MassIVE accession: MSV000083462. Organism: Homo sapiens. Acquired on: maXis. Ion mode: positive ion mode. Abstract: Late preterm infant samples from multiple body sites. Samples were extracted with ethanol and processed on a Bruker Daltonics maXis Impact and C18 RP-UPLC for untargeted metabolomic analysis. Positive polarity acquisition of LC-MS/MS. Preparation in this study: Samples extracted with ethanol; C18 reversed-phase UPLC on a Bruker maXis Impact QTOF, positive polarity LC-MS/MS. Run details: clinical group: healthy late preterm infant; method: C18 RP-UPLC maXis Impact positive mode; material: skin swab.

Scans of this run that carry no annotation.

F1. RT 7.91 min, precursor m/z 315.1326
149.065:999, 105.037:349, 150.066:103, 106.042:40

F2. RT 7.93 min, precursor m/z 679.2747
365.148:999, 677.503:567, 337.116:521, 366.153:185, 338.118:88

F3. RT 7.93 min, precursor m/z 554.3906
554.388:999, 551.885:34, 552.396:33, 133.090:29, 551.391:29, 337.114:18, 175.137:17

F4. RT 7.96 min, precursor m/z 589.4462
411.376:999, 589.447:596, 412.380:202, 429.386:34

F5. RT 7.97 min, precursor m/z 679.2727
365.148:999, 677.502:612, 337.115:483, 366.152:203, 338.119:106

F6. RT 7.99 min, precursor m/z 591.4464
411.376:999, 589.447:663, 412.380:378, 591.453:72, 413.376:57, 429.384:36, 393.364:31

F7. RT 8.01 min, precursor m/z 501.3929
501.392:999, 499.384:35, 499.317:21, 261.115:13

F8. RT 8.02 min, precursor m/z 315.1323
149.065:999, 105.038:317, 150.069:106

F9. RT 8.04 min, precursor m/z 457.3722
455.366:999, 421.362:484, 439.370:219, 422.366:189, 437.352:90, 95.089:57, 133.106:55, 403.350:54, 215.151:52, 149.140:51

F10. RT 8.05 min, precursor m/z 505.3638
505.367:999, 502.398:542, 503.400:165, 502.327:25

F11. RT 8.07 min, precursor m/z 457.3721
457.365:999, 455.364:222, 421.360:161, 439.374:52, 422.360:49, 437.357:46, 215.145:26, 440.372:24, 205.168:21, 217.164:19

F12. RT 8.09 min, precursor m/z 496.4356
441.223:999, 365.204:756, 493.347:700, 494.346:605, 385.158:505, 439.203:442, 133.089:350, 494.585:317, 261.121:213, 442.223:210

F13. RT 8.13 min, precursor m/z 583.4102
583.411:999, 133.093:32, 580.388:20, 581.383:15, 581.319:12, 267.161:12

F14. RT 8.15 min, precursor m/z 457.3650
457.364:999, 455.366:117, 421.361:33, 439.372:29, 437.356:22, 403.348:18, 215.148:13, 438.363:12, 422.360:11, 105.036:11

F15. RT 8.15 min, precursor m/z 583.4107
583.411:999, 580.392:19, 133.092:14, 177.118:12, 581.381:11, 581.286:10, 371.240:9, 337.111:9

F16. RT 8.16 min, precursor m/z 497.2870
497.286:999, 441.224:498, 385.159:179, 495.272:153, 495.367:95, 365.207:84, 442.227:80, 133.092:62, 105.037:50, 494.572:48

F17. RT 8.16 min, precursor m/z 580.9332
579.369:999, 175.135:751, 337.117:632, 578.398:529

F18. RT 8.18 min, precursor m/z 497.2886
497.287:999, 441.227:490, 494.577:180, 495.268:146, 385.164:142, 495.321:131, 495.374:117, 442.220:110, 269.144:99, 495.576:94

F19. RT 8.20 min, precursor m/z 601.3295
601.328:999, 315.106:384, 527.253:173, 545.265:164, 259.042:142, 179.073:108, 499.259:105, 471.189:104, 316.108:48, 546.271:46

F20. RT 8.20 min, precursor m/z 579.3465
263.003:999, 180.995:462, 235.007:371, 244.993:187, 319.067:127, 264.007:102, 237.059:97, 199.006:97, 219.012:89, 449.207:76

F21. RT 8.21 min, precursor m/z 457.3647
457.364:999, 199.031:143, 153.021:43, 127.047:35, 217.042:31, 455.342:23, 455.373:23, 171.040:21, 421.363:21, 439.375:16

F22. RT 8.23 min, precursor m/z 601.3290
601.329:999, 315.106:388, 545.264:169, 527.254:166, 259.041:150, 499.259:116, 179.074:109, 471.190:104, 316.109:60, 546.269:50

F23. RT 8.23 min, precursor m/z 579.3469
263.003:999, 180.995:424, 235.007:330, 244.992:197, 319.067:138, 264.006:92, 237.059:87, 199.006:87, 449.206:80, 219.011:76

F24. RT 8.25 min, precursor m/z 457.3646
457.365:999, 199.028:233, 127.043:92, 153.024:58, 169.015:47, 217.038:38, 149.064:37

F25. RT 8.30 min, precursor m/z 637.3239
581.259:999, 325.209:562, 637.325:497, 337.114:464, 393.097:339, 525.193:316, 582.261:287, 337.029:183, 526.197:114, 147.120:87

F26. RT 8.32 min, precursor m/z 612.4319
612.430:999, 315.109:38, 609.429:29, 609.921:18, 610.366:18, 117.092:17, 179.077:16, 259.043:15, 269.145:14, 180.996:13

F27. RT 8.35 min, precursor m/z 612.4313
612.430:999, 609.347:33, 315.106:31, 609.413:21, 610.362:19, 209.058:18, 317.180:16, 337.115:15, 561.258:14, 269.136:13

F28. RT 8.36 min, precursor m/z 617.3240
617.322:999, 540.022:429, 315.107:306, 478.001:179, 269.145:155, 558.033:153, 476.008:145, 259.040:127, 389.181:124, 613.934:113

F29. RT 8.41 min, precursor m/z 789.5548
789.553:999, 337.118:29, 551.332:29, 309.284:24, 310.289:21, 475.331:19, 445.250:18, 184.076:16, 365.144:16, 787.531:14

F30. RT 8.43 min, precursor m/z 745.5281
745.528:999, 310.285:12, 309.290:12, 133.089:11, 743.547:7, 311.294:6, 365.147:5, 669.407:5
